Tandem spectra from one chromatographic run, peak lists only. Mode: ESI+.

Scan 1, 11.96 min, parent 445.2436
peakList = [
    (124.1173, 16),
    (159.1227, 15),
    (202.1764, 17),
    (227.0980, 20),
    (296.1870, 15),
    (298.1711, 19),
    (299.1811, 21),
    (303.7889, 16),
    (329.1821, 16),
    (341.1936, 21),
    (388.1941, 20),
    (399.2392, 29),
    (400.2276, 16),
    (430.5063, 17),
    (443.1487, 17),
    (443.2888, 17),
    (443.3415, 15),
    (445.2395, 100)
]

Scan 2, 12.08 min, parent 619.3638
peakList = [
    (172.1358, 17),
    (262.2434, 11),
    (281.0937, 13),
    (311.2994, 27),
    (326.3062, 17),
    (333.1448, 15),
    (351.2387, 20),
    (426.3357, 18),
    (573.3672, 16),
    (573.3878, 28),
    (579.4062, 17),
    (611.3727, 13),
    (616.5696, 11),
    (616.6179, 13),
    (617.3929, 22),
    (617.4284, 22),
    (617.5111, 13),
    (619.3675, 100)
]

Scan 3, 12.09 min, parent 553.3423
peakList = [
    (157.1171, 9),
    (186.1248, 14),
    (189.0352, 10),
    (205.1055, 14),
    (239.1511, 9),
    (241.7310, 10),
    (283.1805, 8),
    (313.1769, 9),
    (313.3193, 13),
    (468.2522, 8),
    (484.0449, 8),
    (509.8285, 8),
    (511.4007, 12),
    (545.1190, 9),
    (550.6277, 100),
    (551.3445, 16),
    (551.4492, 9),
    (551.6356, 20)
]

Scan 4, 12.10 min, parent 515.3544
peakList = [
    (83.0572, 11),
    (153.0453, 13),
    (229.2290, 10),
    (253.0491, 12),
    (256.2631, 30),
    (274.2739, 11),
    (284.2861, 10),
    (318.7940, 12),
    (318.9893, 14),
    (411.2852, 16),
    (427.2688, 11),
    (444.3822, 11),
    (457.3229, 12),
    (469.3393, 18),
    (470.3287, 13),
    (476.9998, 10),
    (510.3054, 12),
    (515.3580, 100)
]

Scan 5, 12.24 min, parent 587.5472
peakList = [
    (229.0871, 9),
    (254.1787, 9),
    (255.1081, 10),
    (263.1686, 9),
    (291.2318, 9),
    (311.3099, 10),
    (402.9938, 6),
    (406.3287, 10),
    (470.9875, 9),
    (483.4284, 15),
    (528.7901, 11),
    (530.3729, 7),
    (536.3593, 14),
    (542.2873, 10),
    (576.4052, 8),
    (585.4653, 11),
    (585.5169, 10),
    (587.5459, 100)
]

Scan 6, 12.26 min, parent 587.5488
peakList = [
    (94.0647, 11),
    (115.0772, 17),
    (116.9700, 9),
    (123.0914, 9),
    (193.1603, 13),
    (250.1767, 11),
    (280.2618, 9),
    (291.2156, 12),
    (338.0801, 15),
    (430.2202, 15),
    (443.8965, 12),
    (454.1659, 9),
    (524.7993, 19),
    (532.3859, 11),
    (574.4373, 8),
    (585.4367, 9),
    (585.5276, 18),
    (587.5490, 100)
]

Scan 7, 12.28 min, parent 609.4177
peakList = [
    (87.0443, 13),
    (101.1074, 11),
    (133.0853, 14),
    (135.1156, 14),
    (249.1182, 9),
    (281.2911, 11),
    (299.3089, 14),
    (325.3225, 10),
    (331.2581, 12),
    (369.2029, 12),
    (442.2187, 16),
    (537.5170, 11),
    (561.4102, 11),
    (588.3877, 21),
    (588.4528, 11),
    (606.3956, 13),
    (607.5264, 11),
    (609.4144, 100)
]

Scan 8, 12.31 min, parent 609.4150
peakList = [
    (87.0496, 10),
    (93.0703, 9),
    (159.9125, 9),
    (188.0715, 15),
    (228.1071, 8),
    (242.2442, 8),
    (282.2812, 18),
    (309.3487, 11),
    (310.3144, 16),
    (327.2173, 13),
    (331.2353, 9),
    (349.0736, 10),
    (442.2275, 12),
    (446.3653, 8),
    (606.4030, 13),
    (607.3779, 9),
    (607.5151, 9),
    (609.4124, 100)
]

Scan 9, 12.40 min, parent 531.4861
peakList = [
    (140.0043, 12),
    (158.9616, 11),
    (161.0259, 9),
    (173.1339, 8),
    (245.1276, 7),
    (313.0069, 10),
    (386.1312, 13),
    (393.1746, 9),
    (426.7964, 10),
    (464.2955, 11),
    (485.4420, 11),
    (507.3504, 8),
    (528.4073, 7),
    (529.2209, 13),
    (529.3353, 9),
    (529.3673, 10),
    (529.4725, 9),
    (531.4898, 100)
]

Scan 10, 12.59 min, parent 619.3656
peakList = [
    (130.1635, 13),
    (133.0963, 10),
    (151.1059, 10),
    (215.0827, 12),
    (266.1632, 9),
    (424.1631, 12),
    (437.7809, 14),
    (442.4808, 10),
    (451.2168, 9),
    (479.0502, 9),
    (488.7006, 9),
    (510.3358, 11),
    (573.3508, 16),
    (574.3738, 12),
    (616.4506, 10),
    (617.4418, 13),
    (617.5916, 14),
    (619.3655, 100)
]

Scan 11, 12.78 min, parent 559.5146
peakList = [
    (140.0413, 5),
    (216.9197, 14),
    (226.9494, 7),
    (237.1381, 9),
    (242.3056, 9),
    (313.2129, 7),
    (324.9838, 6),
    (373.2699, 7),
    (416.4312, 7),
    (444.3675, 8),
    (513.3386, 5),
    (513.3792, 6),
    (515.3269, 21),
    (516.3229, 9),
    (557.3544, 6),
    (557.4472, 6),
    (557.5422, 5),
    (559.5142, 100)
]

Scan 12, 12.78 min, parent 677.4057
peakList = [
    (87.0438, 21),
    (113.0555, 10),
    (115.0723, 15),
    (203.1396, 11),
    (313.2707, 7),
    (353.2000, 10),
    (389.2489, 9),
    (515.3312, 8),
    (603.1903, 8),
    (607.9107, 10),
    (608.3911, 8),
    (631.3936, 9),
    (631.9738, 8),
    (637.0110, 8),
    (675.0246, 9),
    (675.4450, 16),
    (675.5928, 9),
    (677.4079, 100)
]

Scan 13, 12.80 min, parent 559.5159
peakList = [
    (96.9177, 10),
    (181.0874, 11),
    (295.1965, 13),
    (331.1911, 7),
    (345.1323, 9),
    (355.1416, 10),
    (356.1575, 11),
    (435.3250, 7),
    (457.2740, 9),
    (467.1073, 10),
    (469.4129, 7),
    (474.2966, 9),
    (480.4160, 10),
    (493.3376, 7),
    (515.3210, 20),
    (557.4459, 8),
    (557.4952, 10),
    (559.5140, 100)
]

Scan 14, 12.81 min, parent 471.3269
peakList = [
    (117.9561, 11),
    (207.1655, 5),
    (210.1373, 11),
    (240.2399, 11),
    (265.2422, 12),
    (309.1767, 7),
    (352.1137, 8),
    (425.3172, 9),
    (427.2708, 8),
    (437.1851, 8),
    (469.3831, 10),
    (471.3287, 100)
]

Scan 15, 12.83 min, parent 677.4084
peakList = [
    (133.9738, 15),
    (135.9715, 11),
    (158.8911, 10),
    (200.1227, 13),
    (283.2692, 12),
    (314.2737, 10),
    (394.2427, 12),
    (537.2344, 13),
    (562.6622, 9),
    (625.8140, 10),
    (631.3260, 9),
    (631.4160, 15),
    (633.4305, 15),
    (640.9019, 11),
    (652.4475, 9),
    (673.5502, 10),
    (675.4429, 18),
    (677.4099, 100)
]

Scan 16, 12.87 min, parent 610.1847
peakList = [
    (167.0561, 20),
    (207.0335, 14),
    (221.0833, 36),
    (225.0413, 17),
    (239.0938, 56),
    (240.0987, 19),
    (267.0010, 17),
    (281.0514, 34),
    (285.0120, 23),
    (287.0030, 17),
    (299.0630, 56),
    (300.0640, 16),
    (301.0665, 16),
    (345.9737, 18),
    (355.0726, 100),
    (356.0711, 36),
    (415.0302, 16),
    (418.9948, 20)
]

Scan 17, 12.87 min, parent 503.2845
peakList = [
    (107.0901, 10),
    (154.8907, 13),
    (252.8758, 10),
    (269.2412, 11),
    (301.1265, 12),
    (341.1837, 13),
    (353.2250, 10),
    (400.2429, 10),
    (411.2702, 10),
    (418.4609, 10),
    (457.2785, 27),
    (457.3496, 15),
    (458.2865, 10),
    (480.2932, 17),
    (501.3354, 12),
    (501.3718, 11),
    (501.4141, 11),
    (503.2823, 100)
]

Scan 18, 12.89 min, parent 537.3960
peakList = [
    (283.2650, 11),
    (284.8871, 7),
    (311.2974, 9),
    (335.2869, 7),
    (345.8259, 12),
    (354.8195, 9),
    (369.2066, 18),
    (399.1342, 9),
    (408.7988, 8),
    (424.7140, 8),
    (468.1512, 7),
    (473.7852, 7),
    (475.2185, 10),
    (497.8108, 15),
    (522.2853, 8),
    (534.3888, 7),
    (535.3387, 23),
    (537.3972, 100)
]

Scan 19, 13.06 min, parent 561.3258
peakList = [
    (181.1180, 13),
    (183.0628, 9),
    (199.0871, 11),
    (301.1228, 9),
    (369.1819, 11),
    (379.2025, 13),
    (442.3111, 8),
    (457.2769, 13),
    (473.2742, 8),
    (494.2286, 10),
    (513.3464, 9),
    (515.3217, 10),
    (516.3368, 21),
    (536.8448, 14),
    (559.3026, 9),
    (559.3826, 41),
    (559.5156, 15),
    (561.3243, 100)
]

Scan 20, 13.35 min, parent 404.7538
peakList = [
    (86.0972, 31),
    (93.0744, 36),
    (125.0026, 58),
    (133.9833, 33),
    (179.0557, 32),
    (181.0317, 51),
    (241.9355, 33),
    (271.1062, 34),
    (310.0631, 35),
    (331.2082, 31),
    (333.2108, 38),
    (337.1807, 100),
    (338.8442, 31),
    (355.1944, 88),
    (359.0160, 31),
    (360.3204, 36),
    (365.2007, 35),
    (385.7797, 31)
]

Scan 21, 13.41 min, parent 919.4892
peakList = [
    (129.0613, 21),
    (186.0769, 21),
    (204.0919, 53),
    (274.0929, 100),
    (274.1580, 20),
    (275.0984, 25),
    (292.1054, 65),
    (292.1585, 24),
    (310.1114, 20),
    (316.7380, 23),
    (366.1408, 97),
    (367.1400, 29),
    (548.5383, 31),
    (549.5180, 20),
    (566.5445, 20),
    (627.4956, 20),
    (726.5563, 19),
    (764.5311, 27)
]

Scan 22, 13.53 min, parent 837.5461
peakList = [
    (79.0521, 17),
    (118.0752, 15),
    (163.0677, 14),
    (173.9060, 16),
    (184.0706, 15),
    (242.0742, 14),
    (253.9094, 14),
    (285.9302, 17),
    (289.9214, 18),
    (297.9051, 19),
    (341.3070, 24),
    (342.3213, 19),
    (637.7153, 22),
    (651.5337, 100),
    (652.5383, 32),
    (652.6100, 17),
    (694.9673, 14),
    (710.0573, 14)
]

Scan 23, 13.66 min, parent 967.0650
peakList = [
    (159.0868, 12),
    (246.8644, 10),
    (264.8711, 10),
    (301.9055, 11),
    (306.8996, 12),
    (308.9262, 10),
    (334.2054, 13),
    (371.0126, 11),
    (422.8871, 13),
    (499.6867, 11),
    (790.8965, 13),
    (822.2902, 11),
    (826.8224, 11),
    (877.1281, 11),
    (911.2044, 11),
    (922.0146, 100),
    (922.5385, 12),
    (923.0138, 15)
]

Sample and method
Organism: Mus musculus
MS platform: maXis
Sample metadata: method: extraction methanol-water (1:1); C18 positive ESI; sex: female; health: healthy; genotype: specific pathogen free; extract: methanol-water (1:1)
Dataset: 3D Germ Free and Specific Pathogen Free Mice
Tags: mouse
